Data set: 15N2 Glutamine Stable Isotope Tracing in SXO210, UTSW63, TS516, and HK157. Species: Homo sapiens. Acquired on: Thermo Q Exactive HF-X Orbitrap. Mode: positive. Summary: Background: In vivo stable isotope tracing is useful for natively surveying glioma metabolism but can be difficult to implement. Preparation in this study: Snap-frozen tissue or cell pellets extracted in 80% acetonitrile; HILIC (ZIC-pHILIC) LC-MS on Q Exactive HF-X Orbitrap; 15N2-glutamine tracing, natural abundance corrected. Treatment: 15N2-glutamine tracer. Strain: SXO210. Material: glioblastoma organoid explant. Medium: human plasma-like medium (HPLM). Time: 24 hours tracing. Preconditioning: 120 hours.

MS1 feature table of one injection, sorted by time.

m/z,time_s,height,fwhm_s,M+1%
155.154,66,7.0e5,7,-
371.100,66,6.8e5,11,-
419.314,66,6.7e5,9,-
510.435,66,6.1e5,8,-
728.585,66,6.0e5,6,-
447.346,66,5.6e5,8,-
565.565,66,5.4e5,8,-
732.544,66,5.3e5,11,-
904.690,66,4.8e5,14,-
123.116,67,7.4e5,19,-
117.070,67,6.9e5,6,-
802.273,67,6.9e5,7,-
315.179,67,6.6e5,10,-
776.573,67,6.5e5,7,-
256.850,67,6.5e5,7,-
441.206,67,6.4e5,9,-
546.362,67,6.4e5,23,-
816.638,67,5.9e5,8,-
744.582,67,5.8e5,14,-
640.534,67,5.2e5,10,-
590.388,67,5.1e5,19,-
233.189,67,4.9e5,8,-
610.182,67,4.7e5,8,-
686.538,67,4.6e5,6,-
559.382,67,4.6e5,9,-
804.601,67,4.4e5,9,-
553.311,67,4.2e5,10,-
537.533,67,4.1e5,9,-
604.403,67,3.7e5,6,-
472.324,67,3.2e5,8,-
786.278,67,3.0e5,7,-
658.507,68,6.9e5,10,-
598.486,68,6.8e5,7,-
149.059,68,6.6e5,7,-
716.550,68,6.5e5,10,-
469.360,68,6.2e5,10,-
380.335,68,6.0e5,11,-
133.101,68,5.9e5,16,-
554.461,68,5.8e5,10,-
191.179,68,5.7e5,9,-
372.273,68,5.7e5,14,-
634.414,68,5.6e5,12,-
505.310,68,5.4e5,8,-
273.167,68,5.3e5,20,-
725.518,68,5.1e5,11,-
684.560,68,4.9e5,9,-
365.221,68,4.9e5,15,-
469.160,68,4.1e5,11,-
464.283,68,4.0e5,16,-
421.233,68,3.9e5,14,-
300.469,68,3.9e5,12,-
79.054,68,3.9e5,19,-
103.801,68,3.9e5,9,-
163.075,68,3.8e5,7,-
131.085,68,3.0e5,14,-
270.278,68,3.0e5,10,-
701.409,68,2.9e5,7,-
458.233,68,2.8e5,9,-
137.096,69,7.2e5,12,-
854.581,69,7.2e5,7,-
495.339,69,7.0e5,8,-
494.315,69,6.8e5,6,-
592.403,69,6.7e5,8,-
860.665,69,6.5e5,10,-
397.200,69,6.2e5,10,-
319.299,69,6.2e5,8,-
846.441,69,6.0e5,8,-
645.965,69,6.0e5,7,-
760.579,69,6.0e5,17,49
242.211,69,5.9e5,9,-
461.362,69,5.8e5,9,-
209.117,69,5.8e5,8,-
370.294,69,5.8e5,8,-
361.234,69,5.6e5,15,-
140.010,69,5.5e5,9,-
359.205,69,5.5e5,9,-
147.116,69,5.4e5,9,-
106.065,69,5.4e5,11,-
277.215,69,5.3e5,11,-
181.158,69,5.3e5,7,-
702.534,69,5.3e5,11,-
473.325,69,5.3e5,8,-
237.184,69,5.2e5,16,-
451.312,69,5.0e5,9,-
73.065,69,4.9e5,11,-
363.309,69,4.9e5,14,-
337.197,69,4.8e5,9,-
365.211,69,4.8e5,9,-
509.286,69,4.7e5,12,-
466.263,69,3.9e5,9,-
326.304,69,3.9e5,11,-
104.062,69,3.7e5,16,-
132.080,69,3.6e5,14,-
414.320,69,3.5e5,15,-
408.367,69,3.0e5,8,-
235.169,69,2.8e5,10,-
510.289,69,2.6e5,8,-
636.429,70,6.0e5,6,-
195.137,70,5.4e5,9,-
199.130,70,5.4e5,12,-
446.216,70,5.3e5,11,-
440.356,70,5.2e5,7,-
109.064,70,4.6e5,19,-
153.091,70,4.2e5,19,-
254.247,70,3.9e5,9,-
574.393,70,3.7e5,9,-
581.363,70,3.1e5,9,-
83.049,72,6.0e5,7,-
578.371,72,5.7e5,14,-
466.408,72,5.0e5,12,-
149.132,72,4.2e5,12,-
240.180,72,4.2e5,8,-
769.541,72,4.1e5,7,-
267.158,72,4.1e5,14,-
272.221,72,4.0e5,12,-
396.331,72,4.0e5,8,-
210.185,72,3.9e5,8,-
287.161,72,3.8e5,7,-
136.021,72,3.0e5,23,-
502.335,73,7.1e5,19,-
548.377,73,7.0e5,16,-
224.185,73,6.5e5,9,-
135.116,73,6.2e5,18,-
76.039,73,5.8e5,34,-
490.320,73,5.4e5,5,-
268.226,73,5.4e5,11,-
415.231,73,4.7e5,12,-
485.155,73,4.4e5,8,-
139.075,73,4.0e5,14,-
516.350,73,3.4e5,14,-
268.175,73,3.1e5,8,-
279.122,73,2.7e5,10,-
426.429,74,7.2e5,18,-
469.182,74,6.3e5,19,-
192.138,74,6.1e5,11,-
458.309,74,5.3e5,23,-
227.163,74,4.8e5,16,-
165.163,74,4.4e5,11,-
372.221,74,4.4e5,10,-
288.179,74,4.2e5,18,-
229.141,74,3.9e5,11,-
151.111,74,3.9e5,8,-
309.226,74,3.7e5,19,-
363.175,74,3.6e5,11,-
212.164,74,3.5e5,25,-
270.242,74,3.4e5,16,-
228.204,74,2.8e5,8,-
534.346,75,5.8e5,10,-
165.090,75,5.1e5,22,-
358.242,75,4.4e5,14,-
183.174,75,4.2e5,8,-
179.106,75,3.7e5,9,-
240.195,75,3.6e5,16,-
315.203,75,3.3e5,17,-
402.268,75,3.1e5,12,-
207.137,75,2.5e5,20,-
430.193,76,6.1e5,14,-
384.382,76,5.0e5,17,-
694.456,76,4.6e5,5,-
716.527,76,4.5e5,9,-
397.221,76,4.3e5,18,-
416.247,76,4.1e5,12,-
272.190,76,3.6e5,16,-
756.633,76,3.3e5,14,-
228.131,76,3.2e5,17,-
222.146,76,3.0e5,5,-
95.049,76,2.4e5,8,-
242.174,77,7.0e5,18,-
329.156,77,2.7e5,14,-
358.366,77,2.5e5,9,-
370.366,78,6.3e5,15,-
398.398,78,6.3e5,18,-
186.148,78,6.2e5,11,-
483.366,78,6.1e5,20,-
87.044,78,4.7e5,19,-
179.127,78,4.4e5,9,-
621.390,78,4.4e5,11,-
577.365,78,4.0e5,15,-
281.041,78,4.0e5,17,-
290.158,78,3.7e5,8,-
216.159,78,3.7e5,7,-
125.096,78,3.0e5,23,-
314.216,78,3.0e5,10,-
489.814,78,3.0e5,12,-
270.190,78,2.6e5,7,-
284.169,78,2.1e5,8,-
403.192,78,2.0e5,26,-
511.326,80,6.0e5,9,-
445.286,80,5.7e5,16,-
328.320,80,4.4e5,14,-
414.231,80,3.9e5,9,-
336.201,80,3.9e5,16,-
762.497,80,3.3e5,16,-
169.085,80,3.1e5,15,-
340.195,80,3.0e5,27,-
322.694,80,3.0e5,10,-
74.060,80,2.8e5,11,-
488.268,80,2.6e5,7,-
344.315,80,2.1e5,9,-
786.597,80,1.9e5,9,-
299.161,81,5.8e5,16,-
660.465,81,5.4e5,20,-
693.452,81,5.4e5,20,-
467.300,81,4.6e5,20,-
324.201,81,4.5e5,9,-
155.106,81,4.4e5,20,-
679.437,81,4.0e5,12,-
758.567,81,3.4e5,12,-
348.325,81,3.1e5,14,-
295.117,81,2.8e5,8,-
440.357,81,2.6e5,6,-
396.330,81,1.9e5,23,-
489.313,82,6.7e5,16,-
401.260,82,6.4e5,14,37
837.530,82,5.4e5,16,-
445.788,82,5.3e5,6,-
467.801,82,4.9e5,11,-
340.211,82,4.8e5,12,-
165.112,82,4.7e5,14,-
537.337,82,4.3e5,8,-
740.462,82,4.2e5,8,-
709.426,82,3.9e5,14,-
555.352,82,3.9e5,26,-
155.154,82,3.8e5,14,-
346.330,82,3.8e5,15,-
697.438,82,3.8e5,11,-
262.073,82,3.5e5,18,-
472.273,82,3.4e5,20,-
702.512,82,3.2e5,8,-
384.281,82,3.2e5,8,-
383.205,82,3.0e5,9,-
433.329,82,2.9e5,16,-
196.154,82,2.8e5,10,-
643.404,82,2.8e5,13,-
199.180,82,2.2e5,38,-
96.089,82,2.1e5,8,-
464.298,82,2.1e5,9,-
552.349,82,2.0e5,14,-
357.234,83,3.2e5,9,-
125.059,83,2.8e5,23,-
370.735,83,2.4e5,9,-
401.215,83,2.1e5,12,-
174.148,84,6.5e5,17,-
198.148,84,6.0e5,16,-
665.419,84,4.1e5,15,-
131.070,84,3.9e5,23,-
108.080,84,2.9e5,15,-
696.435,85,6.9e5,11,-
215.125,85,6.1e5,8,-
533.338,85,5.6e5,16,-
193.143,85,5.3e5,14,-
297.035,85,4.5e5,15,-
453.207,85,3.2e5,15,-
528.408,85,3.1e5,13,-
94.065,85,2.7e5,19,-
555.854,85,2.6e5,14,-
599.377,85,2.6e5,17,-
210.184,85,2.1e5,9,-
441.207,85,1.7e5,14,-
194.161,85,1.5e5,10,-
430.263,85,1.4e5,11,-
412.765,86,5.6e5,10,-
314.340,86,3.8e5,8,-
358.206,86,3.1e5,11,-
661.469,86,2.6e5,22,-
503.304,86,2.4e5,8,-
393.208,87,3.2e5,16,-
216.195,87,2.8e5,15,-
283.056,87,2.6e5,16,-
429.257,87,1.7e5,7,-
626.374,87,1.5e5,7,-
415.252,89,5.1e5,18,-
314.180,90,2.4e5,10,-
244.226,90,2.0e5,25,-
194.153,90,1.2e5,11,-
286.309,91,3.8e5,25,-
459.278,91,3.0e5,16,-
101.071,91,1.2e5,10,-
186.112,92,7.4e5,13,-
349.182,92,4.9e5,16,-
209.138,92,3.0e5,22,-
409.181,93,2.6e5,17,-
270.154,93,2.1e5,9,-
511.827,93,1.6e5,9,-
116.070,94,4.2e5,19,-
646.450,94,3.3e5,24,-
437.234,94,2.4e5,23,-
146.117,94,1.8e5,13,-
185.128,95,2.6e5,14,-
504.242,95,2.6e5,26,-
185.117,95,1.7e5,9,-
149.096,95,1.4e5,18,-
390.258,95,1.2e5,10,-
167.106,97,4.1e5,15,-
243.206,97,3.5e5,17,-
245.081,97,3.1e5,21,-
132.080,97,2.8e5,18,-
172.115,97,1.7e5,14,-
346.232,97,1.6e5,7,-
187.126,97,1.5e5,32,-
212.087,97,1.4e5,8,-
90.055,97,1.4e5,8,-
365.156,98,4.4e5,14,-
143.117,98,3.4e5,6,-
356.205,98,3.1e5,10,-
134.071,98,3.0e5,14,-
155.081,98,2.3e5,17,-
255.158,98,2.3e5,24,-
225.109,98,2.2e5,10,-
195.137,98,2.1e5,16,-
413.267,98,2.0e5,33,-
345.151,98,1.9e5,13,-
255.025,98,1.9e5,6,-
369.383,98,1.9e5,20,-
112.075,98,1.2e5,25,-
291.086,98,1.2e5,8,-
321.130,99,6.1e5,11,-
191.091,99,3.6e5,9,-
399.324,99,3.0e5,31,-
299.051,99,2.8e5,13,-
72.044,99,2.0e5,15,-
157.083,99,2.0e5,8,-
226.128,99,1.6e5,8,-
323.527,99,1.2e5,14,-
167.100,99,1.1e5,9,-
264.231,100,4.6e5,22,-
213.094,100,1.2e5,17,-
269.041,100,1.1e5,8,-
513.788,101,3.5e5,13,64
632.434,101,3.0e5,27,-
618.418,101,2.3e5,19,-
458.346,101,2.3e5,17,-
81.988,101,1.4e5,28,-
609.387,101,1.2e5,8,-
257.149,101,1.2e5,17,-
302.268,102,3.4e5,23,-
248.058,102,2.0e5,16,-
133.105,102,1.9e5,8,-
837.529,102,1.2e5,16,-
184.169,102,9.4e4,9,-
89.059,103,6.0e5,13,-
484.786,103,5.5e5,19,-
130.086,103,4.7e5,13,-
177.111,103,4.7e5,15,-
427.388,103,2.5e5,15,-
593.940,103,1.9e5,11,-
214.098,103,1.6e5,17,-
500.341,103,1.5e5,13,-
112.056,103,1.5e5,6,-
344.170,103,1.3e5,10,-
332.206,103,1.2e5,10,-
376.195,103,1.1e5,19,-
87.055,103,1.1e5,14,-
256.154,103,1.0e5,11,-
354.408,105,7.1e5,30,30
292.262,105,2.1e5,19,-
275.276,105,1.9e5,19,-
72.081,105,1.4e5,19,-
190.049,105,1.1e5,22,-
225.195,106,4.8e5,13,-
192.159,106,3.8e5,11,-
324.325,106,3.3e5,22,-
415.319,106,1.9e5,22,-
136.061,106,1.8e5,7,-
352.304,106,1.4e5,7,-
229.167,106,1.2e5,17,-
766.528,106,1.0e5,11,-
355.171,106,9.6e4,8,-
212.101,107,2.5e5,10,-
332.330,107,2.1e5,8,-
195.072,107,1.4e5,10,-
274.164,107,1.3e5,9,-
622.464,107,1.2e5,9,-
194.084,107,1.1e5,7,-
74.097,108,2.6e5,31,-
138.061,108,2.3e5,14,-
209.012,108,1.9e5,36,-
81.045,108,1.9e5,19,-
124.075,108,1.6e5,28,-
136.021,108,1.5e5,15,-
310.200,108,1.3e5,22,-
146.081,109,4.7e5,14,-
138.093,109,4.6e5,15,-
123.080,109,4.5e5,9,-
101.071,109,2.9e5,3,-
117.102,109,1.8e5,19,-
446.118,109,1.4e5,18,-
207.158,109,1.3e5,14,-
139.075,109,8.6e4,7,-
299.349,110,2.7e5,34,-
399.356,110,2.3e5,18,-
129.102,110,2.3e5,14,-
321.190,110,1.9e5,16,-
592.315,110,1.8e5,10,-
84.081,110,1.8e5,28,-
113.059,110,1.6e5,21,-
604.366,110,1.5e5,19,-
288.179,110,9.8e4,9,-
430.263,110,7.1e4,8,-
131.118,111,2.4e5,16,-
